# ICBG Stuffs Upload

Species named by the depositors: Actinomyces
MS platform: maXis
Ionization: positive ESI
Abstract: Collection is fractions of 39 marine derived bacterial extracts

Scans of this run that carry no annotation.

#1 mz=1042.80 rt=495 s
78.26 18
79.38 20
96.22 24
135.01 25
143.52 20
158.96 31
174.94 16
212.14 17
226.95 100
227.00 17
233.04 17
279.19 23
289.18 18
294.93 28
297.00 18
346.01 19
362.93 61
364.94 20
382.33 20
423.05 20
430.91 44
430.96 19
483.34 19
488.75 20
513.19 18
541.83 21
568.90 18
676.51 20
687.42 19
752.32 18
753.66 21
796.25 26
882.70 18
919.36 17
1012.69 21
1039.37 19

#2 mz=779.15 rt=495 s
158.96 47
192.93 40
195.08 43
207.13 48
222.15 50
226.95 100
242.96 50
248.24 39
296.09 42
301.21 37
302.22 35
311.12 49
317.18 47
361.29 33
371.16 48
374.91 34
401.22 51
432.35 35
439.16 35
440.19 37
444.30 39
465.89 42
506.05 41
508.15 34
518.78 36
531.33 38
540.78 55
587.58 40
651.06 46
721.64 34
750.59 38
764.63 35
776.45 37
777.58 45
779.16 34
779.24 39

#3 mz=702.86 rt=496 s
71.16 10
113.72 7
120.50 7
124.01 7
129.00 9
153.06 7
158.97 20
165.11 10
178.92 7
226.95 100
227.95 8
228.95 8
234.19 11
241.96 8
255.22 8
265.02 7
294.94 7
308.91 8
329.19 7
343.96 8
360.21 7
362.73 7
385.22 7
386.27 8
429.16 9
433.33 7
448.01 7
452.81 7
461.34 7
472.13 8
481.14 9
554.88 7
610.38 7
616.61 8
699.58 7
700.59 9

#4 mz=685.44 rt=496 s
69.14 15
173.14 13
191.07 12
225.08 9
226.95 21
241.03 11
265.22 14
287.15 9
291.11 12
300.90 25
301.22 13
330.94 13
362.25 11
364.01 12
365.27 10
372.18 9
403.23 11
416.97 10
417.78 12
428.33 10
470.82 10
520.33 10
529.46 11
551.48 11
569.47 9
611.78 9
617.51 10
659.77 12
660.75 11
682.46 10
682.60 9
683.02 9
683.42 14
683.64 10
685.43 100
685.66 16

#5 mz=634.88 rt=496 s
52.12 16
63.15 16
83.72 18
90.99 16
94.38 15
122.05 15
126.79 14
135.01 15
137.69 14
154.12 21
155.06 14
158.96 64
158.99 19
159.21 16
226.95 100
261.10 21
265.25 16
273.22 16
280.90 15
296.88 16
297.16 17
307.15 16
427.31 19
433.35 17
435.25 15
460.25 15
564.39 15
565.13 21
566.12 17
567.25 15
576.05 19
587.46 18
598.40 20
600.41 20
632.52 15
632.58 18

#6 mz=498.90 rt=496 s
54.35 14
102.31 23
102.65 22
109.10 24
137.19 25
142.09 24
158.96 100
158.99 24
180.96 24
184.88 26
197.11 22
226.95 21
227.23 20
227.37 22
227.48 20
229.11 27
230.93 20
233.65 14
249.17 21
263.17 19
352.81 19
363.18 15
364.88 14
367.15 22
381.30 18
406.29 14
413.34 29
430.29 23
443.34 19
445.34 23
457.27 18
463.25 19
496.33 16
496.80 16
496.82 27
497.34 22

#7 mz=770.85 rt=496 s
90.97 14
101.10 17
135.00 47
139.17 20
151.07 15
158.96 62
166.26 16
168.41 14
184.89 18
224.91 18
226.95 100
226.98 15
237.08 13
248.24 14
250.48 16
255.15 15
290.91 13
294.94 24
296.98 14
301.21 15
302.16 16
362.93 49
422.32 14
430.91 17
438.21 18
456.31 14
518.42 14
520.78 16
539.41 14
545.47 16
594.07 14
682.64 16
707.58 17
736.94 14
757.22 16
768.50 14

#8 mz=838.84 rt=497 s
50.16 16
72.82 17
134.93 13
158.96 99
199.86 18
225.18 23
226.95 100
227.96 17
247.17 14
262.91 17
265.14 14
278.21 18
279.50 14
294.94 28
298.91 17
301.23 14
301.27 15
321.11 14
360.91 15
362.93 47
429.26 13
430.91 17
437.18 13
441.17 13
495.89 16
533.30 13
543.48 13
585.56 13
612.73 14
637.48 14
641.17 16
718.82 13
739.47 16
837.06 14
838.62 15
839.10 14

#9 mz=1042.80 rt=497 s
51.81 21
92.36 19
158.96 22
181.97 20
213.03 21
219.05 20
226.95 100
242.93 20
247.13 20
294.97 19
295.95 20
301.21 21
302.21 19
318.20 19
331.15 22
362.93 40
363.96 21
372.17 23
377.16 22
379.95 25
381.18 24
400.37 27
430.91 44
437.19 19
453.23 19
476.01 19
488.40 19
498.89 19
568.90 21
586.76 22
590.99 19
592.87 21
595.24 22
610.79 21
634.85 39
816.69 25

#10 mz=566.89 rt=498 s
61.74 27
125.02 19
137.05 21
151.15 22
153.05 31
158.96 69
222.91 26
226.95 100
239.15 25
267.84 25
274.15 19
282.27 28
293.17 18
310.17 21
330.89 26
335.17 26
379.23 26
381.14 31
405.33 18
409.34 18
413.21 22
462.98 19
465.24 22
501.37 20
509.41 18
518.43 31
533.42 23
545.41 22
551.39 34
553.43 18
563.22 36
563.39 21
563.86 20
564.39 40
565.23 18
565.36 27

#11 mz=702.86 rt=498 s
59.29 18
123.08 15
147.07 16
158.96 30
159.97 19
195.26 20
217.10 16
226.03 16
226.95 100
262.74 16
264.16 18
277.13 18
294.93 21
297.08 16
307.20 21
331.27 17
337.22 22
356.06 16
359.02 17
362.92 18
456.15 18
476.32 16
487.41 20
493.32 16
502.15 16
515.41 15
571.53 24
603.51 16
670.92 20
671.47 16
699.47 18
699.99 20
700.54 28
700.63 24
701.18 16
702.51 26

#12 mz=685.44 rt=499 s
121.06 5
191.07 3
235.09 3
245.08 4
275.12 4
275.17 3
276.17 3
284.29 3
301.21 4
309.16 3
323.09 4
357.20 4
365.19 5
389.25 3
405.33 3
428.33 3
441.36 4
485.39 4
487.37 3
519.38 3
568.70 4
609.59 3
625.53 3
625.60 4
664.09 5
664.33 3
678.95 5
681.63 4
683.13 5
683.48 6
683.64 4
683.68 6
685.34 3
685.44 100
685.62 4
685.83 4

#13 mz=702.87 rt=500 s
81.12 11
90.32 8
124.43 8
151.15 8
158.97 35
165.05 10
181.08 8
184.99 12
200.95 9
226.05 8
226.95 100
227.95 9
305.17 8
362.92 14
391.32 10
427.40 8
430.93 9
447.25 9
474.89 8
555.52 8
559.53 8
563.55 8
592.82 11
609.52 8
630.75 8
635.40 9
679.10 9
684.64 8
699.97 11
700.01 9
700.47 12
700.52 8
700.58 9
700.82 8
702.90 10
703.09 10

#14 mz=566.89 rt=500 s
57.01 21
58.43 22
62.54 20
66.39 18
96.38 20
117.06 16
137.13 20
139.07 18
158.96 100
159.97 23
173.54 26
207.02 16
226.83 17
226.94 46
239.05 18
255.06 20
279.11 19
285.03 25
302.29 17
359.20 18
408.56 17
416.21 18
419.26 18
469.27 18
531.86 23
532.34 22
533.30 17
545.86 21
547.38 17
563.37 24
564.03 28
564.37 37
564.83 17
564.96 27
565.35 18
567.05 25

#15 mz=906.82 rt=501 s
104.30 16
104.60 15
108.51 17
119.85 13
158.96 72
226.95 100
226.98 16
227.08 14
227.96 14
249.15 16
265.96 12
287.00 15
294.94 12
301.21 17
304.45 13
362.92 50
363.92 11
363.97 12
382.35 14
406.33 13
411.11 14
430.42 16
430.92 40
434.89 14
437.19 15
453.17 13
575.23 13
616.32 12
673.56 13
677.10 13
711.89 13
712.15 12
715.48 13
763.85 13
899.07 16
905.27 14

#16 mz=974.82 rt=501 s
85.07 10
130.76 11
158.96 20
226.95 100
227.95 11
227.99 14
242.92 11
294.95 16
301.21 10
311.01 10
356.78 11
362.93 28
424.87 13
430.92 32
432.93 13
437.17 15
474.94 11
498.89 29
507.13 12
542.85 11
542.89 11
560.97 11
566.89 10
566.96 10
676.22 11
678.78 11
679.81 11
686.53 10
686.88 12
734.79 11
746.78 13
881.60 12
903.06 11
912.49 12
942.62 12
971.67 10

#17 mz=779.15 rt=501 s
79.56 31
98.26 47
158.96 33
166.97 35
167.07 41
217.19 31
222.91 31
226.95 100
280.90 40
295.14 40
298.93 30
300.41 51
301.21 30
301.24 32
302.21 41
352.87 30
369.18 42
371.15 64
436.20 30
437.18 30
443.20 28
475.28 28
499.37 38
506.80 38
510.82 31
524.83 38
547.39 33
573.16 34
595.80 29
609.51 29
714.80 38
750.53 33
755.71 35
775.65 44
777.57 80
779.53 72

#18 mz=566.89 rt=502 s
48.08 21
48.43 21
48.50 25
49.76 19
61.28 14
68.79 21
74.40 23
80.40 17
86.16 24
92.42 23
142.30 19
158.96 100
159.96 14
181.08 21
226.95 83
231.93 18
252.91 20
265.10 17
302.24 19
322.87 15
327.85 20
372.16 17
375.11 17
375.21 15
401.28 20
410.93 14
437.30 14
455.23 13
497.30 21
498.83 15
501.19 14
563.36 30
563.43 16
564.37 18
565.32 16
567.28 14

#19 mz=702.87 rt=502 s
47.09 12
80.07 13
90.98 17
108.07 13
116.89 14
120.31 17
135.01 16
140.71 18
158.96 69
163.12 14
164.01 13
182.92 13
205.03 20
226.34 14
226.95 100
227.96 28
287.14 14
289.07 14
308.98 13
359.89 16
362.93 45
417.19 14
437.17 14
447.30 16
462.28 13
475.40 15
532.49 21
559.43 17
655.50 15
673.00 15
679.46 16
684.12 16
698.98 14
699.62 16
699.98 17
702.77 20

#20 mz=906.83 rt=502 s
54.34 15
104.24 14
132.91 11
158.96 44
158.99 14
215.78 13
224.74 13
226.95 100
227.98 11
228.96 14
236.13 13
273.18 11
296.94 13
301.21 11
329.25 15
338.79 13
362.82 11
362.93 38
371.24 13
372.90 11
430.91 30
432.91 11
433.40 12
447.08 13
465.20 12
472.93 11
498.89 11
506.38 13
562.78 13
600.80 13
626.71 14
676.79 18
686.73 13
695.05 19
815.62 13
903.61 11

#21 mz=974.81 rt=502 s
55.41 18
60.57 15
77.64 15
130.45 15
158.97 19
159.97 17
170.52 14
172.79 15
206.09 17
226.86 19
226.95 100
227.96 14
233.14 17
239.11 17
242.92 15
294.94 24
296.98 14
337.63 14
362.92 61
362.96 15
379.92 23
407.21 15
430.91 65
437.19 14
438.21 14
457.24 14
498.90 16
517.44 14
537.21 14
582.87 20
591.39 15
592.80 14
614.74 15
634.98 16
661.80 17
758.38 14

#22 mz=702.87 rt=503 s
78.78 15
84.49 16
90.99 15
97.64 14
125.10 13
127.09 15
158.96 97
188.08 14
226.95 100
228.95 12
237.07 16
240.91 12
294.95 15
295.71 14
310.12 13
362.91 12
362.93 14
371.16 13
455.79 12
488.84 15
496.83 17
529.47 16
543.44 15
663.15 12
671.39 15
673.45 18
678.44 13
682.77 19
693.95 15
698.45 15
699.45 13
699.63 16
699.96 13
700.92 13
702.71 17
702.79 17

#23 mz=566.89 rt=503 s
59.28 11
65.53 15
82.44 9
90.97 26
109.11 16
111.12 11
127.26 11
134.22 12
140.47 8
152.05 15
158.96 85
159.97 12
160.98 19
162.13 12
179.68 7
226.95 100
227.96 9
249.04 9
264.92 11
275.11 8
296.73 14
298.33 8
325.16 9
413.23 9
415.29 11
481.39 11
503.38 10
542.35 10
549.79 8
563.27 12
564.37 11
564.82 9
565.25 13
565.34 8
566.61 11
566.84 12

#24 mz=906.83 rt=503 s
64.85 13
113.62 13
125.02 14
148.64 11
158.96 40
168.44 13
174.10 15
195.09 13
216.93 16
224.36 13
226.95 100
238.91 12
262.93 11
263.13 11
270.98 12
294.95 30
329.25 13
362.92 28
363.91 12
365.20 11
375.33 13
430.91 78
433.35 12
435.25 14
498.90 11
501.29 13
566.91 12
577.54 14
593.51 11
625.79 16
702.54 11
777.43 11
778.48 11
866.06 14
903.13 13
904.14 13

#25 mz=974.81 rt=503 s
111.25 17
135.00 17
142.91 15
158.96 41
202.93 15
226.91 14
226.95 100
228.95 16
294.94 26
325.06 20
362.93 50
362.98 16
363.92 16
366.42 18
366.91 18
384.94 17
389.85 15
430.91 52
430.96 14
435.92 15
456.84 14
465.06 16
498.91 32
530.42 16
554.93 17
559.27 16
571.24 16
633.36 15
660.70 18
706.18 15
743.80 16
747.11 18
805.35 16
813.74 16
816.51 18
974.76 16

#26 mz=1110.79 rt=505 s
76.10 18
79.94 16
158.97 24
161.10 16
183.52 15
226.95 100
227.95 19
255.10 17
329.16 18
335.21 21
362.93 43
369.19 16
421.21 20
430.91 33
432.90 20
475.37 19
509.14 15
519.27 16
546.34 16
566.32 16
566.89 40
567.90 18
568.89 18
599.40 16
647.37 17
655.29 17
659.62 15
703.85 15
712.49 18
732.83 17
827.25 24
843.14 15
924.48 17
938.63 16
950.12 15
967.73 16

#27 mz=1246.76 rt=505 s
90.99 43
91.54 50
110.72 33
112.39 30
158.96 33
168.37 38
195.58 33
222.60 34
226.95 100
239.08 33
243.93 30
294.94 37
330.96 35
362.93 33
388.85 29
404.90 32
453.16 38
468.13 30
468.29 32
563.28 33
568.82 38
571.17 29
585.58 37
633.10 32
634.92 32
685.43 29
702.94 32
726.73 35
739.49 36
863.71 30
944.45 47
945.72 40
983.64 32
1077.03 38
1128.31 33
1177.17 32

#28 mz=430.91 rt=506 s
90.98 18
151.22 24
158.97 100
161.16 22
177.58 4
211.01 17
226.95 59
228.97 21
243.07 27
283.15 30
313.05 12
313.87 18
314.69 11
315.19 22
359.52 18
375.32 29
387.21 14
428.35 29
429.30 39
429.33 26
431.13 27
431.19 24
431.28 27
431.31 26

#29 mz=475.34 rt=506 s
132.99 17
135.00 18
168.11 18
174.11 18
180.95 18
223.16 26
236.11 20
262.16 16
273.16 22
273.94 16
287.15 16
303.16 17
306.17 19
312.12 15
321.12 18
322.24 22
338.01 16
339.16 17
346.84 21
347.11 19
350.20 17
374.30 25
377.31 16
430.37 17
439.32 14
448.27 14
460.32 15
472.34 16
473.20 17
473.29 16
473.34 20
473.38 16
475.22 19
475.26 19
475.27 17
475.34 100

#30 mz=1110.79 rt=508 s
66.75 24
71.03 24
158.97 69
173.39 19
218.09 24
226.95 100
227.95 30
294.94 26
296.94 19
318.20 18
318.98 25
357.25 29
362.92 43
425.15 24
430.91 70
443.20 18
443.33 19
458.86 22
474.92 22
476.91 18
498.91 47
499.37 24
507.10 20
540.16 22
545.46 21
566.91 48
634.90 21
639.01 18
682.44 24
685.43 18
686.44 21
701.59 23
702.86 18
784.21 19
863.28 20
1106.27 19

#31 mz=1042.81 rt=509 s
61.24 17
113.57 15
115.95 15
143.33 15
158.96 34
226.95 52
226.99 27
227.95 32
228.96 17
241.14 19
262.89 13
294.93 21
294.97 18
298.91 13
329.25 13
362.93 26
382.17 15
397.16 15
430.91 100
431.91 24
435.38 16
456.51 14
498.90 20
509.38 16
543.53 16
590.69 17
634.88 20
691.42 15
719.88 17
723.64 14
796.82 18
818.85 15
821.54 16
891.01 15
932.69 18
1007.65 17

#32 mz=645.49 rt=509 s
117.70 30
124.05 24
135.00 21
162.94 21
179.07 21
200.95 23
226.95 20
269.88 28
279.23 22
286.83 27
296.15 27
302.89 20
330.90 27
339.15 20
345.21 25
373.19 26
433.34 20
439.15 21
467.40 21
474.27 21
481.80 20
515.35 24
541.97 28
543.36 20
544.23 27
575.38 20
583.54 22
585.45 23
601.47 20
608.87 20
626.58 21
642.59 21
643.77 33
645.31 20
645.48 100
645.88 20

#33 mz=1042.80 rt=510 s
86.40 29
99.70 28
150.53 27
158.96 36
158.98 22
161.57 21
218.30 24
226.95 100
227.96 23
227.98 29
297.26 27
297.80 35
362.93 45
363.94 29
371.14 25
382.29 24
430.91 70
431.90 30
496.21 24
541.52 20
543.15 26
548.88 27
560.77 27
616.07 28
652.73 24
664.88 23
685.43 30
694.43 23
713.41 22
770.90 23
791.13 22
834.01 30
838.92 21
854.71 23
896.80 21
1039.78 25

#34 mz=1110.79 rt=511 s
172.31 10
226.95 100
235.17 11
268.96 10
294.94 11
301.20 11
353.03 10
362.92 32
364.90 16
430.91 20
430.92 16
432.36 9
477.37 10
498.90 15
506.86 9
557.85 10
566.90 30
570.45 11
607.53 10
634.93 10
638.76 14
638.84 10
677.27 9
679.74 11
685.46 10
711.59 10
730.31 11
745.83 11
767.68 12
770.83 10
812.73 10
833.07 14
893.36 10
929.38 9
998.26 11
1098.21 9

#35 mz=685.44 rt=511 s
101.12 6
121.64 6
150.90 7
158.96 7
163.11 7
175.03 7
251.12 7
293.14 6
300.14 6
305.20 6
309.21 6
322.86 6
449.21 6
449.85 6
475.32 7
506.83 7
513.35 6
585.50 6
598.58 7
619.53 9
621.43 6
624.45 7
641.93 6
643.90 6
650.92 6
654.33 9
662.75 6
674.78 6
682.41 7
683.63 6
683.79 7
685.24 7
685.43 100
685.54 10
685.61 9
685.78 7

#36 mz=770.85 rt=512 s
57.17 15
69.25 16
120.98 13
158.96 60
162.94 13
165.38 14
175.04 16
184.09 17
186.05 14
193.08 14
205.12 18
216.79 16
226.95 100
263.13 18
276.93 13
294.94 15
318.13 14
351.23 15
362.92 26
380.17 14
420.84 15
430.83 15
433.33 20
433.80 17
456.86 15
563.84 15
566.90 13
567.31 14
629.53 17
639.56 14
684.71 14
701.41 14
709.57 15
735.96 13
751.23 19
768.67 20

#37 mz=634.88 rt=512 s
58.95 15
76.07 10
90.98 10
112.01 10
140.95 10
152.04 15
158.96 53
158.99 11
162.95 9
218.10 16
221.11 11
226.95 100
227.96 16
228.96 11
229.03 10
231.07 13
258.25 11
263.12 9
270.97 10
275.55 9
298.91 11
323.01 9
362.93 11
377.22 10
428.29 10
497.35 10
506.08 10
511.40 10
568.38 9
578.46 9
599.36 13
629.04 13
632.42 10
632.50 12
632.89 15
633.38 12

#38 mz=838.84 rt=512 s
82.04 11
89.32 11
102.83 12
106.95 10
108.68 12
123.08 15
142.79 9
144.93 9
149.32 10
152.22 12
158.96 42
164.16 12
167.01 9
173.08 16
175.70 10
203.02 11
221.11 10
226.95 100
239.42 10
270.98 10
273.55 12
280.21 13
339.15 11
362.36 13
362.92 33
362.96 10
371.23 9
374.04 10
445.42 9
606.35 9
717.97 11
748.72 11
820.22 13
836.34 10
838.53 10
838.68 13

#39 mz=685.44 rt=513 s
90.98 7
109.10 7
115.07 8
117.10 8
158.99 8
161.10 7
226.96 6
243.95 6
247.09 7
259.11 6
260.95 6
265.15 6
274.92 6
311.16 7
339.13 7
343.24 9
359.01 6
360.03 6
371.17 6
377.15 8
409.17 8
543.39 9
597.29 7
615.48 6
615.52 7
652.27 7
667.66 7
671.00 8
677.75 7
682.45 8
683.44 8
683.63 7
685.07 7
685.43 100
685.53 13
685.61 8

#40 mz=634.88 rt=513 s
70.27 11
74.98 11
107.97 9
123.04 14
123.11 11
150.28 9
155.08 8
158.96 39
162.93 8
170.93 9
193.09 11
209.07 8
226.95 100
227.95 14
255.13 8
259.67 10
265.09 10
276.17 10
289.21 9
339.20 9
339.33 8
362.87 14
362.96 12
364.93 9
385.45 9
462.27 8
467.56 11
497.51 11
521.82 8
569.45 11
577.28 8
581.38 8
595.48 8
598.41 11
632.28 8
634.49 8
